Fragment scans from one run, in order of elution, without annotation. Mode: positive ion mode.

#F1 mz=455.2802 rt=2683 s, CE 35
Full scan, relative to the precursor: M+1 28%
ions:
  149.1395: 1
  191.1468: 1
  195.0362: 8
  203.2484: 1
  205.2302: 10
  217.1846: 5
  233.0834: 8
  251.1215: 100
  253.1243: 1
  437.3549: 2

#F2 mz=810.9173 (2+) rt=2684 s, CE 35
ions:
  665.8620: 10
  666.5424: 7
  679.8085: 29
  680.4766: 26
  722.4100: 7
  723.0535: 9
  727.6345: 4
  728.4099: 2
  736.5731: 100
  737.4561: 8
  788.1143: 19
  788.9943: 3
  793.1469: 8
  794.0233: 3
  801.6866: 3
  994.4459: 4
  1065.4561: 7
  1066.4868: 4
  1164.5172: 16
  1165.5154: 9
  1221.5620: 8
  1222.5817: 5

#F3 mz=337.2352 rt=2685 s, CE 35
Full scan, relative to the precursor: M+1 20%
ions:
  127.0793: 100
  129.0088: 25
  267.1513: 1
  281.2346: 3
  283.1490: 8
  295.0830: 6
  309.2744: 3
  319.2120: 20
  322.2404: 2

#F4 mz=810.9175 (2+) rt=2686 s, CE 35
ions:
  308.2366: 3
  666.0789: 16
  680.0571: 55
  680.9920: 7
  722.6186: 17
  727.7236: 6
  736.5792: 100
  737.4454: 8
  788.1354: 18
  788.9581: 3
  792.7548: 3
  793.4070: 5
  794.0716: 3
  801.6998: 4
  994.3911: 4
  995.4814: 2
  1065.4868: 9
  1066.4912: 4
  1164.5133: 19
  1165.5377: 12
  1221.5801: 9
  1222.5507: 4

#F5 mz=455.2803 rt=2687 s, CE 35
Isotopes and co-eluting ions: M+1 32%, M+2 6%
ions:
  191.0985: 1
  195.0554: 7
  203.2150: 1
  205.2009: 10
  217.1986: 5
  233.1970: 9
  251.0909: 100
  253.1217: 2
  437.2074: 2

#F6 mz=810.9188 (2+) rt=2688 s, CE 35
ions:
  308.2370: 3
  456.2278: 2
  666.0869: 14
  680.0436: 54
  680.9388: 4
  722.4266: 8
  723.0436: 8
  727.7034: 4
  728.4688: 2
  736.5911: 100
  737.4512: 6
  787.9540: 14
  788.5887: 8
  793.2383: 8
  801.6296: 4
  994.4580: 4
  1065.5083: 7
  1066.5151: 3
  1164.5214: 19
  1165.5620: 11
  1221.5457: 8
  1222.5974: 4

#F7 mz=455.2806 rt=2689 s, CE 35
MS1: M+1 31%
ions:
  191.1251: 2
  195.0355: 8
  203.1675: 1
  205.1914: 10
  217.2509: 5
  233.1179: 9
  251.0756: 100
  253.1712: 1
  399.1942: 1
  437.2395: 2

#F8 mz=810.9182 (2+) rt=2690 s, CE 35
ions:
  308.1887: 2
  665.8287: 8
  666.5154: 6
  680.0582: 50
  681.0044: 6
  722.3848: 9
  723.0515: 8
  727.7032: 6
  728.4669: 2
  736.5732: 100
  737.4559: 7
  788.1074: 19
  792.7921: 3
  793.5784: 7
  801.6508: 4
  994.4543: 3
  1065.4652: 8
  1066.5127: 4
  1164.5405: 16
  1165.5750: 10
  1221.5789: 8
  1222.5425: 5

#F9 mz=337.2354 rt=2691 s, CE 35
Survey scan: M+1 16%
ions:
  127.0200: 100
  129.0551: 27
  267.1505: 1
  281.1910: 2
  283.0562: 6
  284.2440: 1
  295.1712: 4
  308.0645: 1
  309.0709: 2
  319.1772: 19
  322.0921: 2

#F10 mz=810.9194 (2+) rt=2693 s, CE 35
ions:
  308.2072: 3
  456.3670: 2
  665.8452: 8
  666.6237: 7
  679.8060: 34
  680.4594: 25
  722.3470: 7
  723.1154: 7
  727.7173: 4
  736.5917: 100
  737.4750: 9
  788.0956: 18
  789.0534: 2
  793.1716: 8
  794.0345: 3
  994.4363: 4
  1065.4866: 7
  1066.4272: 3
  1164.5345: 18
  1165.6106: 11
  1221.5851: 7
  1222.5513: 4

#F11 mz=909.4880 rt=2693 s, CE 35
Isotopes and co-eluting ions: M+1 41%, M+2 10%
ions:
  347.1608: 1
  405.2750: 2
  469.2683: 4
  519.3224: 7
  631.2520: 30
  681.3325: 100
  682.3619: 3
  747.4462: 12

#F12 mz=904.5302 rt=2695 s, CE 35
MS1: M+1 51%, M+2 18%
ions:
  527.4471: 24
  545.2980: 100
  592.4208: 24
  596.2903: 16
  610.1565: 13
  623.4287: 12
  635.7882: 13
  653.2202: 50
  654.3160: 67
  689.4559: 16
  704.4422: 13
  725.5869: 12
  736.2176: 18
  820.2726: 13
  830.7626: 13
  843.7065: 18
  851.3724: 16
  860.1613: 15
  869.0270: 26
  885.7045: 32
  886.5462: 45
  895.6627: 12

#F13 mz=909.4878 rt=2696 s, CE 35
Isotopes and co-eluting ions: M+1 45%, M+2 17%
ions:
  405.2518: 2
  469.2686: 5
  519.3486: 7
  631.2736: 29
  681.3721: 100
  682.4420: 2
  747.4269: 10

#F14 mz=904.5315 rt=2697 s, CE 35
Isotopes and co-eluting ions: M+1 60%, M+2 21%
ions:
  492.3320: 15
  527.5441: 12
  543.2960: 13
  545.3477: 54
  608.1042: 25
  610.1365: 15
  641.8445: 12
  653.4135: 30
  654.2970: 100
  679.4639: 11
  689.4410: 17
  695.1693: 12
  719.0980: 19
  765.5080: 12
  789.9565: 12
  818.0280: 12
  846.4505: 14
  850.9691: 29
  863.6473: 14
  868.9465: 31
  885.3254: 37
  886.4078: 67

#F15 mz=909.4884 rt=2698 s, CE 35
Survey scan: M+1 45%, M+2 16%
ions:
  347.1605: 1
  405.2037: 2
  469.2515: 4
  519.3430: 7
  631.2973: 30
  681.3465: 100
  682.3682: 3
  747.4390: 11

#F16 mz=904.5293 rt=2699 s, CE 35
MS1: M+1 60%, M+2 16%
ions:
  533.2330: 17
  540.0744: 12
  545.3470: 59
  621.3885: 9
  636.1446: 17
  644.2408: 11
  653.1252: 54
  654.2049: 100
  680.1506: 9
  689.4062: 24
  718.4705: 9
  734.3596: 10
  740.7436: 10
  752.3915: 12
  818.3010: 10
  824.1845: 9
  839.9996: 10
  860.5712: 15
  868.2996: 9
  869.1888: 21
  885.4737: 40
  886.4039: 31

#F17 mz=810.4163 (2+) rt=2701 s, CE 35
ions:
  308.1885: 4
  456.2094: 3
  666.0765: 22
  680.0808: 87
  680.9791: 8
  722.6579: 24
  727.7203: 7
  736.3326: 100
  737.0320: 78
  788.1226: 29
  792.9140: 8
  793.7834: 10
  801.6696: 5
  994.4232: 6
  995.4510: 3
  1065.4750: 12
  1066.5160: 6
  1164.5530: 25
  1165.5847: 16
  1166.6162: 4
  1221.6003: 12
  1222.6246: 8

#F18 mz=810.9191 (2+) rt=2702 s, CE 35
ions:
  666.0748: 24
  671.2060: 4
  680.0423: 95
  680.9512: 8
  722.6349: 20
  723.4213: 4
  728.1530: 9
  736.3950: 100
  737.0313: 88
  788.1573: 29
  788.9570: 4
  792.8242: 6
  793.6888: 13
  801.6292: 6
  994.4278: 5
  1065.5172: 12
  1066.5613: 7
  1164.5587: 28
  1165.5817: 15
  1166.6421: 4
  1221.5574: 12
  1222.5880: 8

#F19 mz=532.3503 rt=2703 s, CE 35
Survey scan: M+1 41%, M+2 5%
ions:
  226.0962: 9
  324.2162: 9
  335.3893: 9
  350.3080: 7
  353.2946: 8
  380.2581: 13
  383.7690: 7
  396.2233: 10
  426.2048: 14
  448.2729: 12
  472.4512: 5
  473.4963: 9
  476.2288: 5
  477.1682: 7
  486.3655: 6
  488.5142: 14
  489.3185: 5
  490.4401: 5
  496.4990: 12
  497.4160: 15
  514.3356: 100
  515.0571: 15

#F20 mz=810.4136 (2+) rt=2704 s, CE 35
ions:
  308.2216: 2
  666.0931: 16
  679.8000: 28
  680.4976: 27
  722.5632: 13
  727.7231: 4
  728.4566: 2
  736.5840: 100
  737.5405: 8
  787.8842: 12
  788.6068: 10
  792.7841: 3
  793.6308: 8
  801.7481: 4
  994.4487: 5
  1065.4913: 8
  1066.5042: 3
  1164.4889: 18
  1165.5408: 10
  1166.5432: 2
  1221.5566: 8
  1222.6287: 5

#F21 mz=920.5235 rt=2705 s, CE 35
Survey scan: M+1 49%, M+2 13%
ions:
  335.4104: 14
  405.1071: 8
  473.3638: 12
  508.1673: 27
  527.3658: 8
  543.4048: 20
  545.6256: 18
  561.3920: 100
  578.6115: 7
  643.2287: 8
  669.9926: 25
  695.5125: 8
  697.4271: 9
  705.5735: 8
  723.2201: 17
  747.6549: 9
  759.6604: 13
  829.3482: 8
  862.6569: 10
  884.8345: 16
  901.4482: 18
  902.3234: 16

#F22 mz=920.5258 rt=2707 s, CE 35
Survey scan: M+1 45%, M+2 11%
ions:
  443.3723: 7
  508.2735: 16
  519.4080: 9
  527.4360: 9
  543.1921: 13
  545.4025: 17
  561.3683: 100
  627.4882: 8
  643.4369: 7
  660.6043: 10
  669.3459: 11
  670.1998: 20
  705.1127: 11
  723.1662: 38
  747.4616: 10
  760.5274: 7
  860.6950: 9
  867.2161: 12
  883.3682: 8
  884.9657: 18
  901.5778: 15
  902.6288: 14

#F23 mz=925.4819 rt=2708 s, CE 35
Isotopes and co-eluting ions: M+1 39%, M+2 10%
ions:
  363.2192: 18
  535.2023: 19
  547.2644: 31
  631.2586: 28
  671.3725: 17
  675.3210: 18
  681.4871: 70
  697.3840: 33
  711.3594: 17
  740.2405: 74
  753.3859: 26
  763.4406: 20
  781.4335: 23
  795.4003: 19
  823.4681: 95
  824.3766: 69
  841.5654: 32
  863.4378: 17
  865.5142: 31
  879.4559: 19
  907.4346: 100
  908.4426: 19

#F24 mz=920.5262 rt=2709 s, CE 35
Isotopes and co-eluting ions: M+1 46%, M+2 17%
ions:
  489.3010: 12
  527.5341: 9
  543.2819: 8
  545.4946: 19
  561.4050: 100
  627.5010: 6
  659.4839: 8
  670.0734: 26
  682.4450: 6
  704.6578: 10
  705.5755: 9
  723.3283: 17
  731.1290: 7
  757.5307: 9
  848.3392: 8
  861.3723: 11
  862.4922: 12
  867.5093: 10
  875.4689: 7
  884.6612: 8
  901.4558: 21
  902.3366: 19

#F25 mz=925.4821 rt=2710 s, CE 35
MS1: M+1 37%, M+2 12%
ions:
  535.3156: 21
  547.2847: 34
  619.3012: 18
  631.2677: 24
  675.4265: 21
  681.4236: 72
  697.4174: 29
  711.4824: 20
  740.3685: 60
  753.3705: 28
  763.5081: 16
  781.4136: 24
  795.4355: 21
  809.3572: 18
  823.4649: 100
  824.4142: 78
  841.5603: 33
  863.5812: 16
  865.4954: 34
  879.4355: 22
  907.4462: 100
  908.4262: 24

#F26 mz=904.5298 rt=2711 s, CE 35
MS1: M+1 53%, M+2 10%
ions:
  418.1201: 8
  429.4493: 9
  441.2386: 7
  492.0478: 10
  527.1696: 16
  545.4258: 64
  562.5232: 10
  643.2655: 10
  653.1795: 49
  654.2824: 100
  671.5211: 8
  689.4755: 19
  711.4249: 12
  718.3432: 10
  724.4898: 7
  768.3614: 8
  806.5732: 7
  831.6040: 9
  867.7430: 9
  883.0880: 12
  885.3565: 10
  886.5193: 27

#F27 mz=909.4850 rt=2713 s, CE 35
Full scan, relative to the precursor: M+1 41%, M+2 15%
ions:
  347.2326: 2
  405.2468: 3
  469.2635: 13
  519.3394: 5
  631.2866: 100
  632.3888: 2
  681.3737: 53
  682.4385: 2
  747.4415: 16

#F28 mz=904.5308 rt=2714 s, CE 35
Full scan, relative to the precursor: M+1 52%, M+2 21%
ions:
  405.3316: 9
  492.0207: 14
  505.3643: 9
  527.3834: 46
  545.4232: 71
  551.1273: 22
  563.3159: 19
  611.5609: 12
  639.7862: 9
  653.1831: 16
  654.3314: 100
  677.8762: 9
  689.4186: 9
  706.9807: 23
  724.7992: 10
  829.3727: 13
  857.2867: 12
  859.2836: 15
  868.6335: 22
  872.9311: 13
  886.3363: 32
  887.0500: 12

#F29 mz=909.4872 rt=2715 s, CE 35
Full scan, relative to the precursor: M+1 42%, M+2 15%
ions:
  347.1895: 2
  405.3129: 2
  469.2631: 14
  519.2925: 5
  631.2766: 100
  632.3226: 2
  681.3411: 55
  682.3546: 2
  747.4362: 13

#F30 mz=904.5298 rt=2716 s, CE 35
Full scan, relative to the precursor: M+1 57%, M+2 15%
ions:
  507.3496: 14
  524.0641: 10
  527.5269: 18
  543.1631: 15
  545.3284: 90
  547.7889: 14
  571.6022: 15
  635.5463: 14
  653.2540: 56
  654.3380: 100
  673.6871: 12
  683.7631: 15
  689.4248: 25
  732.3434: 12
  758.3439: 9
  819.7192: 9
  841.7685: 12
  851.1339: 16
  867.3251: 20
  868.5530: 19
  885.4977: 12
  886.4061: 50

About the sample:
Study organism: Eucalyptus camaldulensis
Mass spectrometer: LTQ-FT (Thermo Fisher Scientific)
Run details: tissue: leaf; organism: Eucalyptus camaldulensis; isolate: KDRI2022_SE32_EC0001
Data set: Eucalyptus camaldulensis leaf metabolite analysis
Repository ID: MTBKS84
